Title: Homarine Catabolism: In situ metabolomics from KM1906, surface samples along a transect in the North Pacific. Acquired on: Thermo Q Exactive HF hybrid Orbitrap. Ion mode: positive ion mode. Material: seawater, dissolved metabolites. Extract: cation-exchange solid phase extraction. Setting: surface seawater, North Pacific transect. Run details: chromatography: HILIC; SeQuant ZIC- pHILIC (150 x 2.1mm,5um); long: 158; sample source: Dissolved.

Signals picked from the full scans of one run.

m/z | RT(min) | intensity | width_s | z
124.041 | 18.78 | 2.1e4 | 29 | -
477.869 | 18.78 | 1.5e4 | 19 | -
195.088 | 18.78 | 1.5e4 | 14 | -
391.961 | 18.80 | 8.3e4 | 144 | -
469.938 | 18.80 | 4.0e4 | 127 | -
404.859 | 18.80 | 1.8e4 | 29 | -
383.876 | 18.80 | 1.7e4 | 16 | -
133.101 | 18.80 | 1.5e4 | 13 | -
186.952 | 18.81 | 5.1e4 | 158 | -
478.865 | 18.81 | 5.1e4 | 64 | -
552.871 | 18.81 | 2.2e4 | 28 | -
423.869 | 18.81 | 1.6e4 | 13 | -
373.948 | 18.81 | 1.5e4 | 8 | -
81.070 | 18.81 | 1.5e4 | 30 | -
181.014 | 18.81 | 1.5e4 | 8 | -
193.002 | 18.83 | 3.2e4 | 80 | -
261.121 | 18.83 | 1.8e4 | 120 | -
582.839 | 18.83 | 1.5e4 | 9 | -
474.894 | 18.84 | 6.9e4 | 136 | -
156.991 | 18.84 | 2.7e4 | 84 | -
401.887 | 18.86 | 5.0e4 | 182 | -
124.040 | 18.86 | 1.6e4 | 26 | -
213.185 | 18.86 | 1.5e4 | 7 | -
96.056 | 18.87 | 7.5e4 | 13 | -
85.051 | 18.87 | 7.1e4 | 17 | -
139.988 | 18.87 | 4.1e4 | 143 | -
107.061 | 18.87 | 3.4e4 | 11 | -
402.884 | 18.87 | 3.0e4 | 42 | -
86.097 | 18.87 | 2.6e4 | 14 | -
150.091 | 18.87 | 1.8e4 | 16 | -
180.982 | 18.87 | 1.7e4 | 72 | -
222.950 | 18.87 | 1.7e4 | 23 | -
84.058 | 18.87 | 1.6e4 | 17 | -
211.062 | 18.87 | 1.6e4 | 18 | -
108.056 | 18.87 | 1.5e4 | 17 | -
97.040 | 18.89 | 7.3e4 | 22 | -
120.056 | 18.89 | 4.8e4 | 21 | -
69.045 | 18.89 | 3.8e4 | 16 | -
123.055 | 18.89 | 3.8e4 | 16 | -
70.041 | 18.89 | 3.6e4 | 14 | -
106.066 | 18.89 | 2.9e4 | 7 | -
159.022 | 18.89 | 2.8e4 | 16 | -
97.051 | 18.89 | 2.7e4 | 16 | -
213.077 | 18.89 | 1.5e4 | 16 | -
335.978 | 18.90 | 2.2e4 | 103 | -
236.898 | 18.90 | 1.8e4 | 17 | -
213.160 | 18.90 | 1.6e4 | 49 | -
356.279 | 18.90 | 1.6e4 | 19 | -
214.902 | 18.90 | 1.6e4 | 7 | -
126.078 | 18.90 | 1.5e4 | 7 | -
135.067 | 18.92 | 2.2e4 | 50 | -
144.081 | 18.92 | 1.6e4 | 20 | -
255.116 | 18.92 | 1.6e4 | 9 | -
249.961 | 18.92 | 1.5e4 | 32 | -
149.117 | 18.94 | 4.4e4 | 54 | -
214.984 | 18.94 | 2.7e4 | 66 | -
208.154 | 18.94 | 1.5e4 | 16 | -
107.967 | 18.97 | 2.0e4 | 145 | -
125.108 | 18.97 | 1.8e4 | 11 | -
300.977 | 18.97 | 1.5e4 | 19 | -
227.472 | 18.98 | 1.8e4 | 23 | -
127.087 | 18.98 | 1.8e4 | 87 | -
206.140 | 18.98 | 1.6e4 | 7 | -
200.968 | 19.00 | 3.5e4 | 9 | -
125.082 | 19.00 | 1.8e4 | 85 | -
128.082 | 19.00 | 1.6e4 | 13 | -
314.886 | 19.01 | 1.9e4 | 30 | -
72.045 | 19.01 | 1.5e4 | 23 | -
108.045 | 19.03 | 2.0e4 | 26 | -
373.947 | 19.03 | 1.8e4 | 8 | -
249.185 | 19.03 | 1.7e4 | 7 | -
189.113 | 19.03 | 1.6e4 | 22 | -
125.090 | 19.05 | 2.1e4 | 121 | -
274.937 | 19.05 | 2.0e4 | 41 | -
117.103 | 19.05 | 2.0e4 | 74 | -
328.834 | 19.05 | 1.7e4 | 22 | -
316.954 | 19.05 | 1.5e4 | 5 | -
456.883 | 19.06 | 2.6e4 | 66 | -
71.050 | 19.06 | 2.0e4 | 170 | -
77.039 | 19.08 | 3.9e4 | 20 | -
125.071 | 19.11 | 8.4e4 | 91 | -
228.105 | 19.11 | 1.8e4 | 47 | -
128.082 | 19.12 | 1.8e4 | 36 | -
421.873 | 19.12 | 1.6e4 | 12 | -
180.940 | 19.12 | 1.6e4 | 11 | -
107.071 | 19.14 | 3.7e4 | 389 | -
178.123 | 19.14 | 1.7e4 | 39 | -
227.469 | 19.14 | 1.7e4 | 22 | -
197.154 | 19.15 | 1.9e4 | 17 | -
404.859 | 19.17 | 1.8e4 | 63 | -
174.112 | 19.17 | 1.5e4 | 8 | -
93.070 | 19.19 | 2.0e4 | 142 | -
240.142 | 19.20 | 1.8e4 | 109 | -
232.912 | 19.20 | 1.6e4 | 7 | -
182.165 | 19.23 | 2.0e4 | 52 | -
379.901 | 19.25 | 1.7e4 | 53 | -
77.039 | 19.26 | 3.8e4 | 25 | -
362.929 | 19.26 | 2.0e4 | 96 | -
338.870 | 19.26 | 1.9e4 | 46 | -
67.042 | 19.26 | 1.8e4 | 129 | -
213.281 | 19.26 | 1.7e4 | 66 | -
209.154 | 19.28 | 1.6e4 | 35 | -
312.041 | 19.33 | 1.9e4 | 18 | -
276.921 | 19.34 | 2.0e4 | 200 | -
506.852 | 19.34 | 1.9e4 | 25 | -
214.902 | 19.34 | 1.6e4 | 36 | -
328.834 | 19.36 | 1.6e4 | 22 | -
217.180 | 19.36 | 1.5e4 | 7 | -
124.043 | 19.39 | 1.6e4 | 5 | -
170.154 | 19.39 | 1.5e4 | 70 | -
334.090 | 19.42 | 1.7e4 | 26 | -
412.889 | 19.42 | 1.5e4 | 31 | -
84.058 | 19.42 | 1.5e4 | 25 | -
356.280 | 19.44 | 1.9e4 | 36 | -
261.143 | 19.44 | 1.6e4 | 17 | -
128.093 | 19.44 | 1.5e4 | 23 | -
440.906 | 19.45 | 1.8e4 | 121 | -
249.185 | 19.45 | 1.6e4 | 57 | -
185.154 | 19.47 | 1.9e4 | 47 | -
313.983 | 19.48 | 3.0e4 | 147 | -
104.107 | 19.48 | 1.5e4 | 89 | -
340.866 | 19.50 | 1.9e4 | 22 | -
109.076 | 19.50 | 1.6e4 | 25 | -
244.933 | 19.51 | 3.7e4 | 30 | -
252.144 | 19.51 | 1.5e4 | 7 | -
421.873 | 19.55 | 1.7e4 | 40 | -
173.081 | 19.55 | 1.5e4 | 38 | -
312.041 | 19.56 | 2.0e4 | 33 | -
124.041 | 19.58 | 1.8e4 | 14 | -
143.011 | 19.59 | 1.5e4 | 22 | -
318.900 | 19.59 | 1.5e4 | 32 | -
159.149 | 19.61 | 1.7e4 | 22 | -
323.910 | 19.61 | 1.7e4 | 30 | -
165.091 | 19.61 | 1.6e4 | 20 | -
208.934 | 19.64 | 4.9e4 | 80 | -
121.101 | 19.64 | 1.9e4 | 112 | -
151.097 | 19.64 | 1.9e4 | 67 | -
172.097 | 19.64 | 1.5e4 | 10 | -
135.067 | 19.67 | 1.5e4 | 16 | -
97.051 | 19.67 | 1.5e4 | 8 | -
300.928 | 19.69 | 2.0e4 | 121 | -
124.041 | 19.70 | 2.4e4 | 38 | -
188.128 | 19.72 | 1.9e4 | 189 | -
146.926 | 19.72 | 1.5e4 | 34 | -
182.165 | 19.73 | 1.7e4 | 62 | -
229.199 | 19.75 | 1.9e4 | 67 | -
424.263 | 19.77 | 1.6e4 | 16 | -
70.041 | 19.78 | 1.5e4 | 9 | -
320.884 | 19.78 | 1.5e4 | 16 | -
398.913 | 19.80 | 2.2e4 | 131 | -
81.070 | 19.80 | 1.8e4 | 15 | -
289.248 | 19.80 | 1.5e4 | 22 | -
159.065 | 19.81 | 2.2e4 | 202 | -
174.113 | 19.81 | 1.7e4 | 10 | -
336.326 | 19.83 | 1.9e4 | 77 | -
171.959 | 19.83 | 1.9e4 | 156 | -
356.280 | 19.83 | 1.7e4 | 17 | -
261.143 | 19.86 | 1.5e4 | 8 | -
166.050 | 19.86 | 1.5e4 | 32 | -
318.899 | 19.88 | 1.7e4 | 15 | -
232.114 | 19.88 | 1.6e4 | 32 | -
172.116 | 19.89 | 1.6e4 | 56 | -
479.863 | 19.92 | 2.4e4 | 123 | -
275.928 | 19.94 | 3.5e4 | 165 | -
236.898 | 19.94 | 1.8e4 | 93 | -
353.906 | 19.94 | 1.5e4 | 8 | -
144.081 | 19.94 | 1.5e4 | 5 | -
380.859 | 19.94 | 1.5e4 | 11 | -
506.852 | 19.97 | 1.8e4 | 56 | -
164.971 | 19.99 | 2.7e4 | 55 | -
141.983 | 19.99 | 2.1e4 | 153 | -
311.945 | 19.99 | 1.8e4 | 49 | -
130.958 | 19.99 | 1.5e4 | 96 | -
294.972 | 20.00 | 2.3e4 | 127 | -
373.947 | 20.00 | 1.7e4 | 62 | -
94.046 | 20.00 | 1.6e4 | 10 | -
130.065 | 20.02 | 1.7e4 | 58 | -
480.857 | 20.03 | 1.8e4 | 88 | -
77.039 | 20.05 | 4.0e4 | 53 | -
69.045 | 20.05 | 3.6e4 | 24 | -
61.048 | 20.05 | 1.9e4 | 111 | -
178.903 | 20.05 | 1.7e4 | 26 | -
74.061 | 20.06 | 8.3e4 | 325 | -
96.056 | 20.06 | 5.8e4 | 15 | -
85.051 | 20.06 | 5.3e4 | 13 | -
97.051 | 20.06 | 2.9e4 | 10 | -
159.022 | 20.06 | 2.3e4 | 11 | -
222.950 | 20.06 | 1.8e4 | 81 | -
106.066 | 20.06 | 1.6e4 | 13 | -
188.948 | 20.08 | 2.6e4 | 58 | -
108.056 | 20.08 | 1.7e4 | 25 | -
202.144 | 20.08 | 1.7e4 | 48 | -
180.982 | 20.08 | 1.7e4 | 70 | -
496.872 | 20.08 | 1.5e4 | 21 | -
123.055 | 20.10 | 3.3e4 | 16 | -
113.046 | 20.10 | 2.0e4 | 16 | -
70.041 | 20.11 | 2.5e4 | 21 | -
108.045 | 20.11 | 2.3e4 | 16 | -
210.930 | 20.13 | 2.1e4 | 157 | -
340.268 | 20.13 | 1.8e4 | 64 | -
216.159 | 20.13 | 1.6e4 | 130 | -
213.077 | 20.14 | 1.9e4 | 50 | -
333.056 | 20.14 | 1.7e4 | 39 | -
240.142 | 20.14 | 1.7e4 | 40 | -
227.470 | 20.16 | 1.7e4 | 72 | -
280.984 | 20.16 | 1.6e4 | 15 | -
143.011 | 20.16 | 1.5e4 | 47 | -
144.081 | 20.17 | 1.8e4 | 26 | -
404.859 | 20.17 | 1.8e4 | 17 | -
255.116 | 20.17 | 1.5e4 | 31 | -
261.143 | 20.17 | 1.5e4 | 39 | -
84.081 | 20.19 | 1.7e4 | 12 | -
424.264 | 20.19 | 1.7e4 | 35 | -
73.040 | 20.20 | 2.6e4 | 32 | -
148.112 | 20.20 | 1.8e4 | 111 | -
202.964 | 20.20 | 1.5e4 | 14 | -
124.041 | 20.22 | 2.1e4 | 18 | -
229.199 | 20.22 | 1.8e4 | 20 | -
252.928 | 20.24 | 2.1e4 | 13 | -
211.062 | 20.24 | 1.5e4 | 24 | -
298.902 | 20.25 | 3.0e4 | 87 | -
316.954 | 20.25 | 1.6e4 | 26 | -
214.902 | 20.25 | 1.5e4 | 11 | -
125.082 | 20.25 | 1.5e4 | 39 | -
398.913 | 20.27 | 1.7e4 | 27 | -
81.070 | 20.27 | 1.5e4 | 13 | -
111.039 | 20.28 | 1.8e4 | 12 | -
334.090 | 20.28 | 1.8e4 | 9 | -
420.332 | 20.28 | 1.7e4 | 71 | -
135.067 | 20.28 | 1.7e4 | 61 | -
109.076 | 20.28 | 1.7e4 | 58 | -
228.105 | 20.28 | 1.5e4 | 53 | -
421.873 | 20.30 | 1.8e4 | 40 | -
183.975 | 20.31 | 1.7e4 | 63 | -
178.123 | 20.33 | 1.6e4 | 71 | -
356.280 | 20.35 | 1.6e4 | 26 | -
320.884 | 20.39 | 1.7e4 | 6 | -
358.919 | 20.39 | 1.7e4 | 9 | -
136.950 | 20.41 | 6.9e4 | 143 | -
480.857 | 20.41 | 1.9e4 | 36 | -
84.045 | 20.41 | 1.6e4 | 7 | -
149.082 | 20.41 | 1.5e4 | 8 | -
198.949 | 20.42 | 1.6e4 | 14 | -
340.268 | 20.42 | 1.5e4 | 10 | -
374.856 | 20.42 | 1.5e4 | 38 | -
198.944 | 20.47 | 2.2e4 | 134 | -
124.041 | 20.47 | 2.1e4 | 23 | -
173.081 | 20.47 | 1.5e4 | 23 | -
108.056 | 20.49 | 1.5e4 | 6 | -
77.039 | 20.50 | 3.9e4 | 7 | -
163.033 | 20.50 | 1.9e4 | 19 | -
552.871 | 20.50 | 1.8e4 | 40 | -
81.070 | 20.50 | 1.6e4 | 9 | -
380.859 | 20.52 | 1.6e4 | 22 | -
316.954 | 20.52 | 1.6e4 | 25 | -
412.889 | 20.52 | 1.5e4 | 26 | -
479.863 | 20.53 | 2.1e4 | 16 | -
473.897 | 20.53 | 1.5e4 | 31 | -
125.071 | 20.58 | 7.7e4 | 54 | -
211.062 | 20.58 | 1.5e4 | 24 | -
333.056 | 20.58 | 1.5e4 | 26 | -
111.039 | 20.60 | 1.7e4 | 8 | -
370.982 | 20.61 | 1.8e4 | 86 | -
195.088 | 20.61 | 1.5e4 | 39 | -
424.263 | 20.63 | 1.6e4 | 21 | -
496.871 | 20.63 | 1.5e4 | 6 | -
77.039 | 20.66 | 3.9e4 | 12 | -
195.122 | 20.66 | 1.7e4 | 7 | -
97.051 | 20.67 | 2.2e4 | 15 | -
302.881 | 20.67 | 1.7e4 | 20 | -
279.903 | 20.69 | 2.4e4 | 147 | -
157.086 | 20.69 | 1.5e4 | 39 | -
353.906 | 20.72 | 1.9e4 | 10 | -
229.199 | 20.72 | 1.6e4 | 8 | -
70.041 | 20.74 | 1.6e4 | 15 | -
252.928 | 20.75 | 1.8e4 | 27 | -
125.082 | 20.75 | 1.7e4 | 40 | -
274.994 | 20.75 | 1.7e4 | 23 | -
311.945 | 20.77 | 1.8e4 | 68 | -
197.154 | 20.77 | 1.5e4 | 16 | -
107.061 | 20.77 | 1.5e4 | 8 | -
249.185 | 20.80 | 1.9e4 | 51 | -
383.877 | 20.80 | 1.5e4 | 16 | -
159.022 | 20.80 | 1.5e4 | 11 | -
261.143 | 20.82 | 2.3e4 | 16 | -
108.045 | 20.82 | 1.7e4 | 22 | -
312.040 | 20.85 | 1.5e4 | 24 | -
67.042 | 20.86 | 1.5e4 | 39 | -
456.883 | 20.88 | 1.8e4 | 16 | -
356.280 | 20.88 | 1.6e4 | 33 | -
266.915 | 20.88 | 1.5e4 | 22 | -
103.087 | 20.89 | 3.0e4 | 10 | -
124.042 | 20.91 | 2.1e4 | 23 | -
238.898 | 20.91 | 1.7e4 | 8 | -
232.114 | 20.91 | 1.5e4 | 13 | -
81.071 | 20.92 | 1.6e4 | 10 | -
325.897 | 20.94 | 1.6e4 | 14 | -
256.984 | 20.94 | 1.5e4 | 21 | -
280.984 | 20.96 | 1.5e4 | 34 | -
213.077 | 20.97 | 1.6e4 | 8 | -
373.946 | 20.99 | 1.8e4 | 23 | -
398.913 | 20.99 | 1.6e4 | 31 | -
480.857 | 21.00 | 1.6e4 | 16 | -
140.021 | 21.02 | 2.6e4 | 21 | -
124.041 | 21.08 | 2.0e4 | 19 | -
97.051 | 21.11 | 1.6e4 | 8 | -
70.041 | 21.11 | 1.5e4 | 13 | -
309.041 | 21.13 | 1.8e4 | 37 | -
323.910 | 21.13 | 1.5e4 | 15 | -
340.268 | 21.14 | 1.5e4 | 39 | -
119.086 | 21.14 | 1.5e4 | 8 | -
198.950 | 21.14 | 1.5e4 | 37 | -
526.884 | 21.14 | 1.5e4 | 29 | -
77.039 | 21.16 | 4.9e4 | 33 | -
414.837 | 21.16 | 2.4e4 | 21 | -
185.941 | 21.16 | 1.7e4 | 18 | -
157.086 | 21.18 | 1.6e4 | 18 | -
420.332 | 21.18 | 1.6e4 | 10 | -
222.966 | 21.19 | 2.7e4 | 12 | -
227.470 | 21.19 | 1.6e4 | 29 | -
380.859 | 21.19 | 1.5e4 | 21 | -
358.841 | 21.21 | 1.7e4 | 19 | -
436.819 | 21.21 | 1.6e4 | 19 | -
181.939 | 21.22 | 4.8e4 | 21 | -
183.939 | 21.22 | 2.3e4 | 19 | -
170.154 | 21.22 | 1.7e4 | 27 | -
153.091 | 21.24 | 2.8e4 | 193 | -
356.280 | 21.24 | 1.7e4 | 7 | -
336.859 | 21.25 | 3.7e4 | 23 | -
179.010 | 21.25 | 1.8e4 | 38 | -
259.916 | 21.27 | 2.4e4 | 20 | -
182.940 | 21.27 | 1.5e4 | 4 | -
227.467 | 21.29 | 1.6e4 | 12 | -
255.116 | 21.30 | 1.5e4 | 35 | -
186.149 | 21.32 | 3.7e4 | 50 | -
75.094 | 21.32 | 1.5e4 | 8 | -
229.199 | 21.33 | 1.6e4 | 16 | -
124.041 | 21.36 | 2.2e4 | 25 | -
180.904 | 21.38 | 1.6e4 | 8 | -
77.039 | 21.39 | 4.4e4 | 12 | -
183.975 | 21.39 | 1.6e4 | 23 | -
133.101 | 21.43 | 1.5e4 | 58 | -
261.143 | 21.43 | 1.5e4 | 40 | -
210.196 | 21.44 | 1.5e4 | 10 | -
124.097 | 21.46 | 2.6e4 | 105 | -
185.154 | 21.46 | 1.8e4 | 129 | -
128.071 | 21.46 | 1.5e4 | 9 | -
130.061 | 21.47 | 2.2e4 | 74 | -
172.097 | 21.47 | 1.7e4 | 12 | -
420.332 | 21.47 | 1.5e4 | 29 | -
246.099 | 21.49 | 2.7e4 | 200 | -
358.879 | 21.49 | 1.7e4 | 30 | -
230.140 | 21.49 | 1.6e4 | 8 | -
228.105 | 21.49 | 1.6e4 | 69 | -
129.066 | 21.49 | 1.5e4 | 7 | -
260.880 | 21.49 | 1.5e4 | 7 | -
240.142 | 21.52 | 1.6e4 | 13 | -
380.858 | 21.55 | 2.3e4 | 5 | -
313.996 | 21.55 | 1.8e4 | 15 | -
84.058 | 21.55 | 1.5e4 | 14 | -
211.097 | 21.58 | 2.7e4 | 56 | -
166.050 | 21.58 | 1.6e4 | 11 | -
122.060 | 21.60 | 2.1e4 | 42 | -
173.081 | 21.60 | 1.7e4 | 23 | -
266.915 | 21.60 | 1.6e4 | 40 | -
182.165 | 21.60 | 1.6e4 | 24 | -
137.057 | 21.61 | 2.9e4 | 13 | -
232.114 | 21.61 | 1.5e4 | 36 | -
86.097 | 21.63 | 1.7e4 | 25 | -
77.039 | 21.64 | 4.5e4 | 12 | -
338.870 | 21.64 | 2.0e4 | 15 | -
151.097 | 21.64 | 1.8e4 | 45 | -
137.096 | 21.64 | 1.5e4 | 24 | -
124.040 | 21.66 | 1.8e4 | 14 | -
142.086 | 21.66 | 1.6e4 | 7 | -
213.077 | 21.67 | 2.3e4 | 21 | -
72.045 | 21.67 | 1.6e4 | 150 | -
404.859 | 21.69 | 1.9e4 | 57 | -
233.122 | 21.69 | 1.7e4 | 7 | -
226.053 | 21.71 | 5.2e4 | 432 | -
121.101 | 21.71 | 1.9e4 | 92 | -
157.086 | 21.71 | 1.7e4 | 21 | -
84.081 | 21.71 | 1.7e4 | 14 | -
548.865 | 21.71 | 1.5e4 | 9 | -
213.160 | 21.75 | 1.9e4 | 32 | -
127.087 | 21.75 | 1.8e4 | 24 | -
111.039 | 21.75 | 1.7e4 | 13 | -
214.180 | 21.75 | 1.5e4 | 8 | -
421.873 | 21.75 | 1.5e4 | 7 | -
101.035 | 21.77 | 2.3e4 | 153 | -
202.144 | 21.77 | 2.0e4 | 33 | -
144.081 | 21.78 | 1.7e4 | 24 | -
212.212 | 21.80 | 2.2e4 | 95 | -
214.255 | 21.82 | 1.6e4 | 6 | -
103.051 | 21.83 | 1.5e4 | 13 | -
124.041 | 21.85 | 1.8e4 | 17 | -
166.144 | 21.88 | 1.6e4 | 6 | -
335.978 | 21.92 | 1.7e4 | 22 | -
